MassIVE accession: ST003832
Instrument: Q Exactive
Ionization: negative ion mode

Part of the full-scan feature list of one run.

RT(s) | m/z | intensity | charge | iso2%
1114 | 187.956 | 5.5e5 | - | -
1114 | 696.776 | 5.0e5 | - | -
1114 | 294.890 | 3.5e5 | - | -
1114 | 588.837 | 3.1e5 | - | -
1114 | 334.881 | 2.6e5 | - | -
1114 | 73.978 | 2.2e5 | - | -
1114 | 454.352 | 2.1e5 | - | -
1114 | 335.399 | 2.1e5 | - | -
1114 | 812.750 | 1.9e5 | - | -
1114 | 156.955 | 1.7e5 | - | -
1114 | 768.088 | 1.5e5 | - | -
1114 | 100.219 | 1.2e5 | - | -
1114 | 113.036 | 1.2e5 | - | -
1114 | 311.939 | 1.2e5 | - | -
1114 | 87.974 | 1.1e5 | - | -
1114 | 139.000 | 1.1e5 | - | -
1114 | 73.728 | 1.1e5 | - | -
1114 | 697.109 | 1.1e5 | - | -
1114 | 489.854 | 8.4e4 | - | -
1114 | 443.870 | 7.0e4 | - | -
1114 | 438.866 | 6.9e4 | - | -
1114 | 507.335 | 6.4e4 | - | -
1115 | 694.805 | 8.6e4 | - | -
1115 | 440.836 | 8.1e4 | - | -
1115 | 440.622 | 6.2e4 | - | -
1115 | 633.298 | 6.2e5 | 2 | -
1115 | 269.959 | 6.2e5 | - | -
1115 | 228.920 | 6.2e5 | - | -
1115 | 228.923 | 4.7e5 | - | -
1115 | 294.887 | 4.6e5 | - | -
1115 | 400.842 | 4.5e5 | - | -
1115 | 188.931 | 3.9e5 | - | -
1115 | 580.314 | 3.9e5 | 2 | -
1115 | 803.074 | 3.8e5 | - | -
1115 | 898.212 | 3.5e5 | 2 | -
1115 | 203.987 | 3.4e5 | - | -
1115 | 966.020 | 3.4e5 | - | -
1115 | 162.907 | 3.3e5 | - | -
1115 | 122.971 | 3.1e5 | - | -
1115 | 692.787 | 2.6e5 | - | -
1115 | 767.754 | 2.5e5 | - | -
1115 | 294.773 | 2.0e5 | - | -
1115 | 620.816 | 2.0e5 | - | -
1115 | 82.973 | 1.9e5 | - | -
1115 | 70.313 | 1.9e5 | - | -
1115 | 76.200 | 1.9e5 | - | -
1115 | 334.739 | 1.8e5 | - | -
1115 | 832.746 | 1.8e5 | - | -
1115 | 122.932 | 1.7e5 | - | -
1115 | 400.662 | 1.7e5 | - | -
1115 | 527.331 | 1.7e5 | - | -
1115 | 440.830 | 1.6e5 | - | -
1115 | 134.973 | 1.6e5 | - | -
1115 | 481.888 | 8.3e4 | - | -
1115 | 478.858 | 7.9e4 | - | -
1115 | 400.912 | 7.3e4 | - | -
1115 | 698.277 | 6.5e4 | - | -
1115 | 547.326 | 6.0e4 | - | -
1115 | 311.931 | 5.5e4 | - | -
1116 | 271.938 | 1.2e5 | - | -
1117 | 873.385 | 5.5e5 | - | -
1117 | 845.231 | 3.6e5 | 2 | -
1117 | 789.744 | 3.5e5 | - | -
1117 | 754.423 | 3.3e5 | - | -
1117 | 790.077 | 2.4e5 | - | -
1117 | 150.963 | 1.8e5 | - | -
1117 | 754.756 | 1.7e5 | - | -
1117 | 188.956 | 1.3e5 | - | -
1117 | 661.451 | 1.2e5 | - | -
1117 | 162.903 | 1.2e5 | - | -
1117 | 116.963 | 1.1e5 | - | -
1117 | 257.922 | 1.1e5 | - | -
1117 | 375.924 | 1.0e5 | - | -
1117 | 94.993 | 9.4e4 | - | -
1117 | 105.936 | 8.6e4 | - | -
1117 | 417.863 | 8.4e4 | - | -
1118 | 91.640 | 5.0e5 | - | -
1118 | 123.971 | 4.2e5 | - | -
1118 | 309.951 | 4.2e5 | - | -
1118 | 895.375 | 4.2e5 | - | -
1118 | 760.760 | 3.6e5 | - | -
1118 | 163.015 | 3.3e5 | - | -
1118 | 825.064 | 3.1e5 | - | -
1118 | 878.215 | 3.0e5 | - | -
1118 | 648.121 | 3.0e5 | - | -
1118 | 590.818 | 2.5e5 | - | -
1118 | 103.414 | 2.5e5 | - | -
1118 | 601.807 | 2.3e5 | - | -
1118 | 468.856 | 2.2e5 | - | -
1118 | 228.917 | 2.0e5 | - | -
1118 | 401.082 | 1.8e5 | - | -
1118 | 705.776 | 1.8e5 | - | -
1118 | 363.887 | 1.4e5 | - | -
1118 | 400.649 | 1.1e5 | - | -
1118 | 394.853 | 7.4e4 | - | -
1118 | 368.071 | 7.1e4 | - | -
1119 | 508.836 | 4.8e5 | - | -
1119 | 378.887 | 2.3e5 | - | -
1119 | 297.915 | 1.7e5 | - | -
1119 | 412.887 | 5.4e4 | - | -
1119 | 548.830 | 3.5e5 | - | -
1119 | 99.007 | 2.6e5 | - | -
1119 | 100.002 | 2.5e5 | - | -
1119 | 951.195 | 2.5e5 | - | -
1119 | 465.857 | 2.0e5 | - | -
1119 | 189.008 | 1.9e5 | - | -
1119 | 162.970 | 1.7e5 | - | -
1119 | 354.893 | 1.1e5 | - | -
1119 | 288.888 | 1.0e5 | - | -
1119 | 483.875 | 8.4e4 | - | -
1119 | 586.820 | 8.1e4 | - | -
1119 | 347.915 | 6.4e4 | - | -
1119 | 337.905 | 5.6e4 | - | -
1121 | 878.716 | 2.3e5 | - | -
1121 | 866.725 | 2.1e5 | - | -
1121 | 355.902 | 1.4e5 | - | -
1121 | 271.946 | 1.4e5 | - | -
1121 | 163.994 | 1.3e5 | - | -
1121 | 417.904 | 1.1e5 | - | -
1121 | 182.989 | 8.3e4 | - | -
1121 | 322.889 | 7.5e4 | - | -
1121 | 360.895 | 6.7e4 | - | -
1121 | 456.895 | 6.6e4 | - | -
1121 | 571.823 | 6.1e4 | - | -
1121 | 540.821 | 5.8e4 | - | -
1122 | 686.782 | 4.0e5 | - | -
1122 | 253.927 | 5.7e5 | - | -
1122 | 188.931 | 3.2e5 | - | -
1122 | 294.769 | 1.9e5 | - | -
1122 | 188.872 | 1.8e5 | - | -
1122 | 334.734 | 1.6e5 | - | -
1122 | 873.720 | 1.5e5 | - | -
1122 | 628.832 | 1.3e5 | - | -
1122 | 82.087 | 1.3e5 | - | -
1122 | 364.881 | 8.9e4 | - | -
1122 | 294.877 | 7.9e4 | - | -
1122 | 100.959 | 7.9e4 | - | -
1122 | 303.903 | 7.7e4 | - | -
1122 | 367.694 | 6.2e4 | - | -
1124 | 237.933 | 2.3e5 | - | -
1124 | 162.955 | 4.2e5 | - | -
1124 | 270.929 | 3.0e5 | - | -
1124 | 244.964 | 2.0e5 | - | -
1124 | 95.980 | 1.5e5 | - | -
1124 | 228.914 | 1.4e5 | - | -
1124 | 102.990 | 1.4e5 | - | -
1124 | 377.911 | 1.1e5 | - | -
1124 | 284.959 | 8.4e4 | - | -
1124 | 103.028 | 6.4e4 | - | -
1124 | 350.930 | 6.0e4 | - | -
1125 | 227.948 | 3.0e5 | - | -
1125 | 162.904 | 2.4e5 | - | -
1125 | 229.021 | 2.0e5 | - | -
1125 | 147.963 | 1.8e5 | - | -
1125 | 655.292 | 1.6e5 | - | -
1125 | 732.764 | 1.2e5 | - | -
1125 | 401.075 | 1.1e5 | - | -
1125 | 85.752 | 8.0e4 | - | -
1127 | 101.989 | 1.9e5 | - | -
1127 | 334.914 | 1.6e5 | - | -
1127 | 356.905 | 1.4e5 | - | -
1127 | 295.037 | 1.4e5 | - | -
1127 | 349.391 | 8.3e4 | - | -
1127 | 84.991 | 6.5e4 | - | -
1127 | 697.443 | 5.7e4 | - | -
1127 | 355.874 | 4.8e4 | - | -
1128 | 146.987 | 9.7e4 | - | -
1128 | 114.936 | 6.9e4 | - | -
1128 | 354.894 | 6.5e4 | - | -
1128 | 229.030 | 6.1e4 | - | -
1128 | 116.963 | 6.0e4 | - | -
1128 | 540.821 | 5.2e4 | - | -
1128 | 478.858 | 4.9e4 | - | -
1130 | 117.929 | 1.7e5 | - | -
1130 | 228.843 | 1.5e5 | - | -
1130 | 294.774 | 8.5e4 | - | -
1131 | 162.906 | 1.8e5 | - | -
1131 | 228.838 | 1.6e5 | - | -
1131 | 105.936 | 8.6e4 | - | -
1131 | 123.902 | 4.8e4 | - | -
1133 | 123.004 | 9.3e4 | - | -
1133 | 154.948 | 7.5e4 | - | -
1133 | 364.881 | 5.9e4 | - | -
1134 | 266.930 | 9.8e4 | - | -
1134 | 232.925 | 7.7e4 | - | -
1134 | 205.974 | 5.8e4 | - | -
1134 | 268.910 | 4.8e4 | - | -
1134 | 412.887 | 4.8e4 | - | -
1134 | 246.930 | 4.8e4 | - | -
1137 | 272.922 | 2.7e5 | - | -
1139 | 111.009 | 3.1e5 | - | -
1139 | 162.968 | 1.3e5 | - | -
1139 | 122.963 | 1.0e5 | - | -
1139 | 852.716 | 9.1e4 | - | -
1139 | 102.990 | 6.4e4 | - | -
1139 | 182.989 | 4.9e4 | - | -
1140 | 726.752 | 1.6e5 | - | -
1140 | 693.767 | 1.5e5 | 1 | -
1140 | 779.736 | 1.5e5 | - | -
1140 | 640.783 | 1.4e5 | - | -
